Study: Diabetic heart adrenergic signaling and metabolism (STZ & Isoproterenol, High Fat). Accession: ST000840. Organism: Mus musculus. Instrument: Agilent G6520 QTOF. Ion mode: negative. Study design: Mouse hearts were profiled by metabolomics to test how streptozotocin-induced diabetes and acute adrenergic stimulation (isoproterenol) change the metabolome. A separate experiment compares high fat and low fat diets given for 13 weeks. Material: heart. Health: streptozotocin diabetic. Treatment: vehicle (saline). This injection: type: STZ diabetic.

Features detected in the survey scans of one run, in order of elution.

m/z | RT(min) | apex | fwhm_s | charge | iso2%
311.208 | 5.08 | 3.1e3 | 26 | - | -
993.548 | 5.08 | 2.5e3 | 60 | 1 | 55
898.459 | 5.08 | 2.3e3 | 60 | - | -
282.070 | 5.09 | 3.7e3 | 36 | - | -
264.046 | 5.09 | 1.2e3 | 37 | - | -
937.968 | 5.09 | 9.2e2 | 9 | - | -
938.960 | 5.09 | 9.1e2 | 21 | - | -
342.116 | 5.09 | 8.4e2 | 42 | - | -
300.076 | 5.09 | 8.3e2 | 22 | - | -
978.945 | 5.11 | 3.6e3 | 11 | - | -
212.056 | 5.11 | 1.7e3 | 80 | - | -
834.495 | 5.11 | 8.9e2 | 26 | - | -
378.073 | 5.13 | 1.2e3 | 69 | - | -
228.069 | 5.14 | 3.8e3 | 38 | 1 | -
150.032 | 5.14 | 1.1e3 | 26 | - | -
216.156 | 5.14 | 9.7e2 | 17 | - | -
501.276 | 5.14 | 8.8e2 | 21 | - | -
172.132 | 5.16 | 1.1e3 | 17 | - | -
806.513 | 5.16 | 8.6e2 | 9 | - | -
770.483 | 5.18 | 1.0e3 | 18 | - | -
1089.637 | 5.18 | 8.2e2 | 39 | - | -
777.516 | 5.19 | 1.0e3 | 11 | - | -
901.465 | 5.19 | 9.7e2 | 43 | - | -
253.204 | 5.21 | 1.5e3 | 41 | - | -
473.163 | 5.21 | 1.4e3 | 37 | - | -
343.106 | 5.23 | 1.0e3 | 23 | - | -
832.597 | 5.24 | 2.4e3 | 40 | - | -
769.490 | 5.24 | 1.9e3 | 35 | - | -
183.128 | 5.24 | 1.9e3 | 21 | - | -
738.511 | 5.24 | 1.4e3 | 83 | - | -
917.636 | 5.24 | 1.3e3 | 60 | - | -
189.011 | 5.24 | 8.8e2 | 11 | - | -
209.106 | 5.28 | 1.9e3 | 21 | - | -
1051.029 | 5.28 | 1.7e3 | 69 | - | -
1088.637 | 5.28 | 1.3e3 | 52 | - | -
241.200 | 5.28 | 1.0e3 | 36 | - | -
185.109 | 5.29 | 2.5e3 | 17 | - | -
97.022 | 5.29 | 1.6e3 | 49 | - | -
499.264 | 5.29 | 1.2e3 | 21 | - | -
269.224 | 5.29 | 1.1e3 | 22 | - | -
833.601 | 5.31 | 1.4e3 | 37 | - | -
169.113 | 5.31 | 1.2e3 | 22 | - | -
742.511 | 5.31 | 1.1e3 | 33 | - | -
772.509 | 5.31 | 9.9e2 | 18 | - | -
763.544 | 5.31 | 9.5e2 | 7 | - | -
353.326 | 5.33 | 2.0e3 | 31 | - | -
313.219 | 5.34 | 8.1e2 | 9 | - | -
737.507 | 5.36 | 2.3e3 | 96 | - | -
496.140 | 5.36 | 1.1e3 | 24 | - | -
217.019 | 5.36 | 1.1e3 | 14 | - | -
806.522 | 5.36 | 1.0e3 | 20 | - | -
751.508 | 5.38 | 1.1e3 | 43 | - | -
442.121 | 5.38 | 8.1e2 | 22 | - | -
739.508 | 5.39 | 1.0e3 | 36 | 1 | -
172.948 | 5.39 | 9.6e2 | 61 | - | -
805.524 | 5.41 | 1.5e3 | 32 | - | -
287.146 | 5.41 | 1.4e3 | 30 | - | -
407.137 | 5.41 | 1.1e3 | 41 | - | -
278.206 | 5.43 | 8.2e2 | 9 | - | -
211.990 | 5.44 | 2.1e3 | 13 | - | -
436.082 | 5.46 | 1.6e3 | 32 | - | -
203.984 | 5.46 | 1.2e3 | 18 | - | -
88.119 | 5.46 | 1.1e3 | 18 | - | -
474.172 | 5.46 | 8.9e2 | 41 | - | -
455.104 | 5.48 | 9.2e2 | 25 | - | -
573.144 | 5.48 | 8.8e2 | 7 | - | -
211.122 | 5.49 | 3.1e3 | 17 | - | -
315.238 | 5.49 | 1.8e3 | 26 | - | -
213.130 | 5.49 | 1.4e3 | 20 | - | -
1130.556 | 5.49 | 1.3e3 | 41 | - | -
466.143 | 5.49 | 8.9e2 | 7 | - | -
938.600 | 5.53 | 2.6e3 | 54 | - | -
132.058 | 5.53 | 8.6e2 | 52 | - | -
268.208 | 5.53 | 8.3e2 | 18 | - | -
961.605 | 5.54 | 2.9e3 | 45 | 1 | 25
271.090 | 5.54 | 1.2e3 | 38 | - | -
326.019 | 5.54 | 1.2e3 | 19 | - | -
473.161 | 5.54 | 1.0e3 | 23 | - | -
1131.558 | 5.54 | 8.5e2 | 31 | - | -
748.479 | 5.56 | 1.2e3 | 39 | - | -
478.064 | 5.56 | 1.1e3 | 36 | - | -
501.221 | 5.56 | 1.0e3 | 24 | 1 | -
558.115 | 5.56 | 9.2e2 | 22 | - | -
330.239 | 5.57 | 1.2e3 | 20 | - | -
800.512 | 5.57 | 1.0e3 | 7 | - | -
306.039 | 5.57 | 8.3e2 | 32 | - | -
173.107 | 5.59 | 1.3e3 | 20 | - | -
313.223 | 5.59 | 1.1e3 | 22 | - | -
108.013 | 5.64 | 2.9e3 | 36 | - | -
543.118 | 5.64 | 1.5e3 | 27 | - | -
217.020 | 5.64 | 1.3e3 | 6 | - | -
271.086 | 5.64 | 1.2e3 | 14 | - | -
170.002 | 5.64 | 8.7e2 | 16 | - | -
1110.577 | 5.64 | 8.6e2 | 44 | - | -
535.132 | 5.66 | 3.3e3 | 33 | 1 | -
557.113 | 5.66 | 2.4e3 | 28 | - | -
305.033 | 5.67 | 4.6e3 | 41 | - | -
1074.604 | 5.67 | 2.2e3 | 37 | - | -
1159.954 | 5.67 | 9.3e2 | 267 | - | -
158.117 | 5.69 | 3.7e3 | 21 | - | -
287.147 | 5.69 | 1.3e3 | 37 | - | -
777.506 | 5.69 | 1.2e3 | 31 | - | -
687.520 | 5.69 | 8.1e2 | 75 | - | -
773.503 | 5.71 | 1.9e3 | 75 | - | -
1108.574 | 5.71 | 1.4e3 | 38 | 1 | -
349.108 | 5.71 | 1.1e3 | 23 | - | -
837.517 | 5.72 | 2.9e3 | 59 | - | -
581.207 | 5.72 | 1.7e3 | 26 | 1 | -
769.506 | 5.72 | 1.6e3 | 8 | - | -
789.513 | 5.72 | 1.3e3 | 32 | - | -
293.161 | 5.72 | 8.2e2 | 36 | - | -
466.135 | 5.74 | 2.1e3 | 32 | - | -
172.946 | 5.74 | 1.2e3 | 9 | - | -
806.518 | 5.74 | 1.1e3 | 5 | - | -
696.233 | 5.74 | 1.1e3 | 24 | 1 | -
743.504 | 5.74 | 1.1e3 | 13 | - | -
176.035 | 5.74 | 1.0e3 | 67 | - | -
749.419 | 5.74 | 9.8e2 | 34 | - | -
343.107 | 5.74 | 9.2e2 | 5 | - | -
341.069 | 5.74 | 9.0e2 | 11 | - | -
154.938 | 5.74 | 8.4e2 | 6 | - | -
718.213 | 5.76 | 1.2e3 | 29 | - | -
857.331 | 5.76 | 1.2e3 | 22 | - | -
835.504 | 5.76 | 8.4e2 | 9 | - | -
804.522 | 5.77 | 4.0e3 | 69 | - | -
761.550 | 5.77 | 3.5e3 | 86 | - | -
719.440 | 5.77 | 2.9e3 | 61 | - | -
340.990 | 5.77 | 1.4e3 | 45 | - | -
177.031 | 5.77 | 9.0e2 | 28 | - | -
626.242 | 5.77 | 8.3e2 | 24 | - | -
488.228 | 5.79 | 2.3e3 | 49 | - | -
806.525 | 5.79 | 1.2e3 | 53 | - | -
1075.607 | 5.79 | 9.1e2 | 34 | - | -
642.529 | 5.79 | 9.1e2 | 19 | - | -
649.217 | 5.79 | 8.7e2 | 29 | - | -
464.135 | 5.81 | 4.6e3 | 31 | 1 | -
747.478 | 5.81 | 4.5e3 | 40 | - | -
486.117 | 5.81 | 4.4e3 | 33 | - | -
739.509 | 5.81 | 1.1e3 | 20 | - | -
154.936 | 5.81 | 9.8e2 | 32 | - | -
762.551 | 5.82 | 1.8e3 | 60 | - | -
627.234 | 5.82 | 1.2e3 | 23 | - | -
490.228 | 5.82 | 9.2e2 | 29 | - | -
862.523 | 5.82 | 8.1e2 | 35 | - | -
239.064 | 5.84 | 3.5e3 | 72 | - | -
751.430 | 5.84 | 2.7e3 | 57 | - | -
743.514 | 5.84 | 1.3e3 | 32 | - | -
589.259 | 5.84 | 1.0e3 | 29 | - | -
359.107 | 5.84 | 8.6e2 | 8 | - | -
327.014 | 5.86 | 2.8e3 | 46 | 1 | -
429.355 | 5.86 | 2.3e3 | 38 | 1 | -
222.082 | 5.86 | 1.4e3 | 21 | - | -
430.166 | 5.86 | 9.2e2 | 29 | - | -
177.029 | 5.86 | 8.4e2 | 5 | - | -
289.042 | 5.87 | 2.5e3 | 32 | - | -
625.235 | 5.87 | 2.2e3 | 26 | - | -
750.499 | 5.87 | 1.8e3 | 19 | - | -
254.062 | 5.87 | 1.4e3 | 42 | - | -
311.207 | 5.87 | 9.4e2 | 15 | - | -
421.113 | 5.87 | 8.6e2 | 10 | - | -
894.544 | 5.87 | 8.5e2 | 15 | - | -
892.550 | 5.89 | 2.9e3 | 55 | - | -
805.525 | 5.89 | 2.2e3 | 47 | - | -
720.442 | 5.89 | 1.5e3 | 44 | - | -
1001.601 | 5.89 | 9.8e2 | 51 | - | -
487.119 | 5.89 | 9.8e2 | 9 | - | -
891.562 | 5.91 | 3.7e3 | 55 | - | -
211.069 | 5.91 | 1.8e3 | 12 | - | -
277.202 | 5.91 | 1.6e3 | 52 | - | -
769.517 | 5.91 | 1.5e3 | 76 | - | -
810.476 | 5.91 | 8.9e2 | 59 | - | -
906.553 | 5.92 | 1.9e3 | 33 | 1 | -
488.115 | 5.92 | 1.7e3 | 31 | - | -
217.018 | 5.92 | 1.5e3 | 42 | - | -
146.006 | 5.92 | 8.9e2 | 10 | - | -
286.088 | 5.92 | 8.6e2 | 61 | - | -
647.217 | 5.94 | 2.1e3 | 29 | - | -
271.088 | 5.94 | 1.3e3 | 48 | - | -
760.464 | 5.94 | 1.3e3 | 73 | - | -
834.501 | 5.94 | 1.3e3 | 66 | - | -
800.517 | 5.94 | 1.1e3 | 71 | - | -
326.022 | 5.96 | 1.3e3 | 16 | - | -
752.441 | 5.96 | 1.2e3 | 10 | 1 | -
764.536 | 5.96 | 1.2e3 | 57 | - | -
882.497 | 5.96 | 9.7e2 | 14 | - | -
391.270 | 5.96 | 9.6e2 | 45 | - | -
407.134 | 5.96 | 8.9e2 | 8 | - | -
213.129 | 5.96 | 8.5e2 | 9 | - | -
201.029 | 5.96 | 8.1e2 | 8 | - | -
777.497 | 5.97 | 1.2e3 | 14 | - | -
208.058 | 5.99 | 9.3e2 | 39 | - | -
171.128 | 5.99 | 9.1e2 | 18 | - | -
201.027 | 5.99 | 8.9e2 | 29 | - | -
198.061 | 6.01 | 2.8e3 | 56 | - | -
131.055 | 6.01 | 1.0e3 | 10 | - | -
176.035 | 6.02 | 1.4e3 | 36 | - | -
739.511 | 6.02 | 1.2e3 | 43 | - | -
1121.982 | 6.02 | 9.7e2 | 301 | - | -
869.533 | 6.04 | 2.7e3 | 30 | - | -
900.483 | 6.06 | 8.8e2 | 50 | - | -
